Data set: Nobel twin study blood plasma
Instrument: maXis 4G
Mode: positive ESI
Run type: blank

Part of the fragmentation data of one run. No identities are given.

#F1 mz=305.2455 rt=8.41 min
305.2444 100
287.2591 12
284.0310 13
263.1915 13
263.0064 13
261.1054 13
255.0804 18
247.0932 11
245.0547 16
224.2109 20
224.0231 19
223.0461 12
220.8819 18
205.1151 16
192.9250 15
192.0329 14
189.0796 12
165.0450 15
153.0041 13
147.0831 18
137.0069 11
136.0624 11

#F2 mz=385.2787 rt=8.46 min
370.3076 48
365.0208 78
364.7146 65
357.1031 52
344.1910 39
343.1778 54
339.0610 55
325.1306 49
309.1824 64
297.1859 90
293.2296 49
284.1868 54
283.8391 54
262.0480 46
242.9742 57
238.9372 49
205.1004 55
203.0671 64
151.0798 39
143.0121 100
107.0881 59
83.0857 43

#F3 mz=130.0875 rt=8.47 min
130.0874 100
113.9631 9
108.0389 14
85.0389 4
84.0837 17

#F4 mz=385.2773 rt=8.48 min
383.3108 45
383.1510 61
353.1608 54
344.2036 57
343.0110 48
337.2208 48
327.1958 54
323.9517 58
307.0392 43
247.2327 45
226.9325 55
217.1600 61
212.9735 61
184.9961 100
164.9318 52
157.0286 79
143.0124 82
141.0184 55
136.0382 51
133.0009 87
86.0980 64
81.0124 64

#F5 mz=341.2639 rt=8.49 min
341.2678 100
339.2518 6
322.2772 5
304.9810 5
303.1564 6
299.0417 6
298.0676 5
297.1356 5
258.0294 5
249.2581 5
230.9773 5
205.0397 7
201.1640 5
199.0813 5
197.0185 7
175.0136 10
167.9712 5
157.0873 6
151.0091 4
141.0418 9
109.1027 7
81.0737 11

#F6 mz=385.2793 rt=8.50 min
349.2617 61
345.0486 47
323.8285 46
302.1253 46
279.0806 49
259.1138 46
242.8165 64
240.8666 49
225.0528 100
223.0627 58
195.1409 47
191.0018 51
178.1216 58
173.0435 56
169.0201 54
160.0148 81
158.0165 47
154.9427 61
145.0014 44
136.0389 61
132.9857 51
83.0887 83

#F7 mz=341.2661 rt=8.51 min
341.2680 100
339.1520 7
324.2440 9
323.2365 6
313.9975 7
312.7385 10
301.1396 7
299.0324 7
297.0124 8
294.1459 6
273.1447 7
272.2591 7
243.1777 8
224.0907 7
211.2108 10
202.1167 8
188.9831 7
119.0873 7
114.9491 9
111.1194 7
109.1030 19
76.9986 7

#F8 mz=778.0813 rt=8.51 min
736.0305 19
695.0081 26
693.9827 100
692.9283 19
625.4058 16
579.9521 15
486.9617 17
423.1368 31
420.2691 16
389.9667 23
379.0946 20
372.9199 15
356.0963 16
315.9475 16
306.9175 16
277.9489 16
260.9318 17
245.9359 15
223.9335 16
209.0099 19
201.0117 15
167.0471 15

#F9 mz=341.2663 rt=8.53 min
341.2655 100
337.2157 7
329.2517 6
303.7604 9
301.1266 5
293.1102 9
288.7498 5
283.2535 8
278.9731 6
263.1724 7
257.0765 6
254.1128 7
234.0330 6
221.0720 6
214.0744 9
182.9020 5
180.9871 7
121.0324 7
87.0570 6
86.0594 7
81.0719 6
80.9505 6

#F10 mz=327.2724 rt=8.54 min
327.2704 100
325.2476 16
300.0493 15
299.8494 17
273.1708 21
258.9963 24
253.1091 17
251.2088 27
247.0814 14
223.1310 14
213.0835 16
209.1944 17
177.9841 18
171.1398 18
168.0608 17
162.0822 16
147.0642 14
132.9604 22
123.0474 21
121.0875 15
111.1128 19
77.0067 59

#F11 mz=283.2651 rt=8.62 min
283.2644 100
258.9942 15
247.1848 18
243.1467 20
243.0611 14
240.0914 24
226.2328 15
220.0945 18
214.1900 13
203.1057 13
180.0319 16
173.0931 13
167.1473 24
153.0223 17
137.1288 15
130.1307 15
123.1135 16
97.0992 18
97.0647 19
95.0866 17
93.0605 15
79.0557 16

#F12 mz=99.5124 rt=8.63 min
97.0285 100
88.0241 87

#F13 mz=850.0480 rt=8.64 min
850.0463 19
810.0168 6
809.0304 19
808.0019 100
807.9009 9
807.8078 4
765.9596 9
675.9794 10
626.0284 4
613.5016 4
583.9725 4
423.8615 4
376.8752 4
368.9859 4
359.9279 4
319.9516 5
303.0916 4
282.9123 4
237.1227 4
211.1077 5
164.9552 4
134.0032 4

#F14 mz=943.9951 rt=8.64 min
943.9933 100
928.5316 12
828.2587 9
806.9883 10
643.4152 8
615.0302 8
608.8917 7
558.9424 8
555.1403 8
553.1802 8
548.8495 12
524.7394 9
473.2852 10
452.8157 10
418.2552 8
404.8697 7
380.9785 13
342.9158 9
318.9099 8
295.1133 10
290.1402 9
207.8867 10

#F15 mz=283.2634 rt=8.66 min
283.2653 100
269.2423 9
265.2494 13
264.2022 12
247.2515 13
243.1275 10
230.9248 13
227.8947 9
199.9964 12
198.1002 13
195.9668 13
164.9333 15
156.8872 10
149.0215 9
125.1346 11
123.1186 9
121.1008 13
100.9999 14
98.0952 11
95.0865 22
85.1046 12
81.0710 21

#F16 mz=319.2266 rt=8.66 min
313.0792 73
295.9343 80
294.8330 73
294.0834 27
279.1119 73
278.0586 70
268.2682 55
267.0116 100
239.0172 70
223.1141 52
213.0115 95
212.0031 86
201.0485 34
196.9766 50
158.8989 36
152.9537 100
150.0552 70
147.0399 95
139.0047 66
89.0490 66

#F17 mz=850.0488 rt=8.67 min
850.0538 26
810.0044 5
809.0120 16
808.0010 100
769.0298 3
675.9748 3
595.2147 3
451.9552 4
431.9467 3
359.9545 4
319.9388 5
299.9211 3
256.9702 4
248.9266 3
245.9380 4
243.9435 5
242.9661 3
230.9269 4
185.9483 4

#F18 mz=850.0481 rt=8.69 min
850.0493 20
809.0104 11
807.9988 100
789.9757 3
675.9882 5
563.9649 4
348.9769 3
342.9359 4
269.1174 3
243.9464 3
227.9324 6
212.8958 3
175.9903 4

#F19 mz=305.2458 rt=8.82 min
305.2442 100
299.1569 6
299.0627 8
276.9519 4
254.1461 3
251.1623 9
238.9146 7
226.9184 9
217.0729 12
210.1036 7
208.0347 5
205.1074 8
177.1265 4
159.0684 7
153.0460 8
147.0011 7
132.8881 6
124.0819 8
108.0768 8
87.0556 7

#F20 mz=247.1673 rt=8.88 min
234.9346 8
222.9333 6
221.1445 28
215.0223 13
212.1458 25
209.9366 12
207.1084 9
205.0377 5
203.1355 8
202.2177 7
194.1288 17
190.9894 10
163.9068 12
131.0719 9
124.0874 100

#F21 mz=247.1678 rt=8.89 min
247.1639 10
244.8340 7
235.9547 8
231.2092 6
226.1217 9
226.0980 4
221.1491 60
218.0224 5
214.8605 6
212.1438 8
189.1187 4
187.1053 5
186.1300 7
181.1102 4
145.1033 8
124.0873 100
121.0415 6
99.1159 5
82.9444 9

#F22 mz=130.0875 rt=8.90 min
130.0868 100
127.0407 9
119.0144 12
113.9648 7
84.0823 21

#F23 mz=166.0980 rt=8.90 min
166.1007 75
153.0228 19
149.0899 23
148.0946 21
144.0004 42
142.9663 19
126.0849 16
125.0838 14
125.0541 11
124.0852 45
108.0948 15
84.9593 100
80.9457 31

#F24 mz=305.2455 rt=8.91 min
305.2451 100
301.6731 15
296.1841 9
294.1263 15
278.1042 5
265.1062 13
263.8854 14
263.0297 20
254.0320 14
244.1772 17
242.9806 14
196.0479 12
189.0071 14
181.0789 14
178.9718 13
156.9876 17
139.0744 10
135.9682 15
121.0084 9
95.0860 15
82.9459 15

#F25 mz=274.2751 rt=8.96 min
274.2741 100
257.9983 9
246.9780 11
216.9560 7
207.0930 6
203.1417 13
200.9810 10
200.1546 7
185.1232 12
176.9742 7
164.0644 8
149.1022 9
134.0461 10
122.0835 9
111.0433 13
95.0864 10

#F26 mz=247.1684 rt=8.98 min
247.1646 14
237.1425 7
236.1319 10
231.0506 5
221.1492 10
220.1168 11
219.8591 3
212.1417 9
206.1422 5
204.0918 8
203.1279 9
203.1091 10
190.0958 12
186.9745 9
185.1254 8
165.1118 11
131.0727 9
131.0047 5
124.0868 100
124.0546 9
95.0846 9

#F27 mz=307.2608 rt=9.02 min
307.2608 100
305.2461 84
305.2069 11
305.1526 5
288.1333 5
285.0999 8
281.1081 5
277.1769 5
272.0786 7
267.2709 7
267.1585 4
266.9099 6
264.0807 4
239.1092 7
225.1123 6
224.8876 9
222.8678 7
211.0236 5
192.0554 4
181.0947 8
167.9919 5
122.0439 4

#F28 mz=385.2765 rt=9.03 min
385.2733 100
383.2504 14
383.1678 25
371.8619 14
369.2646 15
340.9269 15
302.8835 15
255.0645 16
236.0920 19
199.0726 25
197.0798 18
187.0391 14
161.0672 15
157.0294 18
152.0637 19
143.0141 33
135.9698 19
135.0617 16
133.0351 14
107.9679 24
99.1169 17
87.0238 20

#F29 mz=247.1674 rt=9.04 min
247.1665 9
241.9494 7
235.1457 15
229.2411 8
228.9460 9
224.1584 11
221.1471 11
212.1460 20
207.1700 9
207.1139 6
203.1409 11
197.0058 9
194.1335 8
165.1132 10
137.1298 10
125.0905 7
124.0872 100
123.1156 7
95.0853 11

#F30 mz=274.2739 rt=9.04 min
274.2715 100
253.0638 26
251.0540 17
235.0874 10
215.9920 10
215.0087 12
210.1915 14
205.0339 15
196.1132 11
188.9738 7
173.9697 8
147.0532 13
99.9876 8
85.1015 16

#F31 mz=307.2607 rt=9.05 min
307.2616 100
305.2509 56
304.9533 6
303.1849 5
293.1785 6
289.2770 4
286.1809 6
279.9320 7
266.1436 7
263.0349 5
247.2220 2
230.8618 6
191.0360 9
167.9986 8
151.1010 9
142.1214 5
140.9597 6
140.1495 4
121.0161 9

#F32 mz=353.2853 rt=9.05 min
353.2814 100
351.2985 34
351.2725 40
349.3194 43
332.9515 47
332.2263 32
331.2998 68
307.0555 52
304.1843 48
297.9408 53
290.2070 43
289.0985 32
288.9870 32
283.2675 32
268.1147 31
181.0867 31
160.0521 35
148.0899 55
135.0794 32
128.1002 34
118.0758 44
99.0612 28

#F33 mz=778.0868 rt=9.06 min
737.0635 18
736.0604 26
694.9919 14
693.9951 100
648.4932 10
554.8225 13
539.6802 12
521.0931 11
512.8263 13
431.0854 15
377.9144 18
300.9710 12
295.8812 20
292.9124 10
270.9735 11
261.9196 15
245.9315 11
242.1539 14
225.0706 12
164.9213 12
162.9728 11
148.9655 15

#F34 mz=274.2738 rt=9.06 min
274.2738 100
257.0845 7
254.1627 10
239.9152 9
238.1935 5
236.0291 9
234.0790 7
232.9877 9
211.9915 25
203.1431 4
164.1489 10
157.0174 9
142.9547 6
133.1030 12
129.0546 12
80.9482 6

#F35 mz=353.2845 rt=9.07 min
353.2809 58
351.2480 16
351.2133 19
349.3179 15
331.3049 100
331.2617 16
314.3058 22
274.8960 18
266.9577 15
256.9632 20
231.1598 24
222.0564 22
191.0111 21
149.1155 18
149.0914 15
147.0860 18
132.9648 20
131.0867 17
129.0717 17
128.0515 18
125.0350 25
121.0657 16

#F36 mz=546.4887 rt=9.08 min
546.4930 100
542.8094 14
529.2432 13
528.4584 12
518.5329 19
500.0060 11
490.1122 12
474.8753 14
401.2857 19
389.8928 15
340.7516 16
301.2596 17
264.8491 12
247.0395 20
229.9264 22
225.9599 13
221.1832 12
219.1766 17
216.9292 13
214.8781 12
178.9635 12
136.0474 14

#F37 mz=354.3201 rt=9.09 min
354.3221 49
339.1577 31
332.2989 9
331.3022 100
330.8269 26
304.1861 16
291.8533 20
278.7910 11
272.1180 19
230.1441 59
222.1438 26
202.1031 24
157.1243 30
149.1287 11
141.0205 24
137.0579 19
117.0689 29
116.9880 25
101.0443 25
95.0160 23
80.9485 25
75.0274 33

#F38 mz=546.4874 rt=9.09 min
546.4880 100
536.9932 14
529.4692 8
527.9980 9
522.9168 7
512.3791 6
504.8783 7
461.8715 6
437.2129 6
433.2480 7
386.9784 7
340.8936 7
257.9493 7
244.9850 7
210.8865 7
203.0097 8
191.1887 6
180.0565 7
166.9345 10
137.1334 7
135.1180 7
85.1035 9

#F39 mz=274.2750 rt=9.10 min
274.2782 100
257.2664 16
233.0135 8
213.9389 13
212.9692 9
207.9934 13
190.0105 10
186.9195 11
182.9433 12
169.9470 11
162.0510 13
140.9966 9
102.0941 8

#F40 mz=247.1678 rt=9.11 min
247.1694 25
235.1730 9
231.0918 6
229.9878 7
224.0050 5
221.1492 6
212.1446 33
207.1409 6
206.1469 10
204.1343 6
203.1777 7
188.9305 6
176.9993 7
176.1219 11
169.0815 7
129.0391 11
124.0883 100
109.0983 8
100.9548 10
97.0635 8
95.0884 11
85.0981 6

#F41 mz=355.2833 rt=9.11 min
355.2791 100
353.3061 20
353.2157 15
344.0421 18
339.1610 18
331.3073 41
314.2951 19
313.2965 21
300.1298 18
295.2502 16
295.1552 22
286.9218 18
272.9981 15
251.2666 19
237.1053 20
230.1397 29
215.1129 17
155.1277 17
145.0267 22
131.0894 17
121.0652 15
96.9381 17

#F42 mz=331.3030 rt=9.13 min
331.3021 100
329.2923 17
310.1888 22
288.1637 25
249.0405 19
245.1076 21
239.8174 18
235.0654 19
233.1851 22
219.0110 20
212.0455 19
208.1377 30
207.1276 17
199.0449 17
197.2307 20
195.1488 17
192.9092 17
147.0849 27
113.0557 16
107.0517 17
85.1008 28
77.0077 16

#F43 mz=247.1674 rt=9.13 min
247.1674 23
233.1636 13
222.9596 13
221.1509 37
212.1466 25
211.1657 17
207.1319 6
206.8869 12
203.1358 14
194.1373 13
189.1089 11
186.9771 7
165.9129 17
165.1154 12
162.9977 11
145.9334 7
141.9894 13
140.1211 16
125.0871 12
124.0881 100
104.9685 12
95.0850 6

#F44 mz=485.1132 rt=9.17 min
485.1154 100
458.2736 14
419.1081 14
417.1666 12
340.9157 9
310.6762 8
305.1744 8
301.0654 19
299.0778 9
291.0153 9
268.9864 9
239.1137 8
239.0579 14
233.9637 11
227.0263 8
212.0311 9
195.9636 10
164.9302 8
160.9539 9
153.0819 11
144.1060 13
99.0453 16

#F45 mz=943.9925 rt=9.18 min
943.9957 100
816.8987 12
759.1821 8
728.9688 8
704.2996 11
683.7584 9
675.2000 9
484.1313 9
461.1832 8
458.7772 11
410.7830 10
368.8055 9
360.7679 9
354.9805 10
314.9980 13
300.1885 10
249.1109 9
224.9895 8
186.9159 9
169.0337 10
164.9242 8
80.9475 12

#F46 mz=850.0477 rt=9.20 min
850.0419 25
809.0064 18
808.9446 6
808.0007 100
675.9804 7
565.1906 3
563.9722 8
546.9194 4
515.9755 4
471.9707 6
432.9380 4
424.0552 4
409.9623 3
389.0030 3
356.0011 3
307.9792 5
265.1745 4
248.9162 8
246.9272 7
236.9595 4
168.1408 4
167.9432 4

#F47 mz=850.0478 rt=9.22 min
850.0488 27
809.0033 20
808.0002 100
676.9723 3
675.9814 8
568.4705 4
543.9560 6
501.0035 4
451.9577 5
341.0186 4
319.9325 3
299.9253 6
265.9868 4
249.8999 3
247.1462 4
239.8623 4
228.9067 3
227.9253 7
212.9101 6
207.9183 4
195.0279 4
125.0322 4

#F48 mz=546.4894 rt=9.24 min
546.4904 100
543.4254 4
529.4796 5
528.4894 4
526.9930 5
485.1106 4
407.2664 4
353.2672 7
325.0958 4
319.9333 4
299.8702 4
293.1244 4
270.2213 4
251.1065 4
211.9610 4
208.9645 4
207.0086 4
188.9758 5
168.9357 4
161.1324 5
156.9352 4
137.1365 4

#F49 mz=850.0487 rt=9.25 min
850.0420 25
809.0014 13
807.9996 100
676.9908 4
675.9793 8
621.9432 3
507.8981 4
489.0003 4
431.9400 6
422.7372 4
339.9319 4
319.9290 5
317.0930 5
315.9427 5
289.0037 4
277.9527 4
254.9716 7
245.9387 5
236.9584 7
225.9294 4
217.0821 4
164.9578 3

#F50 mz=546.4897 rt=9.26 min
546.4854 100
539.7383 3
528.4744 13
519.0156 3
509.5114 5
504.8733 3
416.4171 3
407.3038 3
323.2726 3
312.1285 4
293.2690 4
287.2534 4
263.1571 3
241.0011 3
232.0101 3
231.1593 3
225.0474 3
192.1808 3
166.0469 3
141.0470 3
115.9673 6
114.0643 3

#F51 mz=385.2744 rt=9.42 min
385.2769 100
383.3279 10
383.2689 14
344.2155 16
328.2749 17
313.2053 10
303.1843 18
294.8394 12
285.2719 12
284.9501 16
261.1737 20
247.0692 11
230.9765 11
205.9218 13
185.0570 16
178.0592 13
171.0521 20
145.0168 15
143.0132 72
132.9798 11
125.0334 16
97.0986 18

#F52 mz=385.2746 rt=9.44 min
385.2798 100
383.2811 22
369.2497 10
357.9904 11
352.1388 11
347.1665 9
331.2206 9
307.2780 10
227.0245 10
217.8652 12
193.0355 11
175.0224 13
168.0385 11
155.0430 12
153.0035 9
143.0138 44
133.0299 9
132.9631 10
95.0456 12
83.0852 9
81.0768 9
78.0063 10

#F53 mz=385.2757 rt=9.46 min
385.2797 100
365.1377 15
355.2069 26
332.8759 17
285.1891 20
269.1666 17
267.0947 17
255.1430 17
227.1082 16
225.1048 14
222.9421 13
202.7875 18
185.0457 15
181.0862 13
173.0279 25
158.0270 15
143.9953 18
143.0130 32
139.0726 13
137.0599 20
134.0005 20
132.9930 13

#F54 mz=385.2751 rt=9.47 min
385.2763 100
383.3435 20
349.2237 17
326.9968 15
317.2016 12
301.9137 13
287.9475 13
283.8367 13
279.1663 16
275.1313 13
250.2937 14
213.0935 25
176.9515 16
171.0415 12
157.0289 15
150.9736 14
143.0178 51
132.9921 26
117.9982 13
113.1345 12
97.1042 13
95.0169 17

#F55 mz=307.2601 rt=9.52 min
307.2615 88
305.2422 100
305.2014 15
305.1695 7
302.8593 8
284.2154 15
279.1559 13
249.1825 10
239.1185 7
235.2013 6
225.9127 12
225.1055 7
197.0135 13
196.9639 7
117.0922 6

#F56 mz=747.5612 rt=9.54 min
710.9038 10
709.3549 7
686.1126 8
442.2688 9
426.1186 9
386.2881 40
385.2775 100
383.2127 8
375.1983 11
361.8681 9
347.0037 8
345.1743 10
325.1335 8
301.0012 10
299.9311 8
297.0414 9
283.0466 9
225.0391 9
164.9604 10
157.0295 7
156.0204 12
143.0136 22

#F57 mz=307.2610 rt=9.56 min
305.3121 18
305.2466 100
305.1526 19
271.9434 20
261.2378 20
239.1151 19
234.1864 20
207.1150 21
191.1290 16
189.1303 27
152.0436 32
149.0860 37
135.9890 39
134.9585 34
117.0899 30
99.0414 17
81.0717 28

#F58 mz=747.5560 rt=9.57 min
662.8041 11
618.3354 11
597.9498 17
488.8538 10
476.8760 11
403.2303 12
401.9750 13
387.2688 11
386.2767 40
385.2759 100
385.1031 12
384.9918 15
376.8287 12
278.2372 12
248.9459 13
235.1307 16
191.0811 14
185.0570 13
157.0278 12
150.9780 11
143.0115 30
116.9998 12

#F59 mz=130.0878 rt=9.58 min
130.0874 100
119.0164 10
116.9740 9
112.9631 9
106.1001 6
97.0083 10
84.0820 11
84.0458 10

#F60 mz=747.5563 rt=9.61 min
727.5690 14
663.9981 11
546.4965 13
444.2531 12
425.1772 11
386.2776 20
385.2758 100
383.6552 13
383.2119 14
367.2036 14
359.2951 16
333.0485 13
328.9739 12
316.1023 13
303.9126 15
252.9252 15
214.0395 12
192.9863 13
189.9639 11
185.9893 19
143.0130 21
133.0896 18
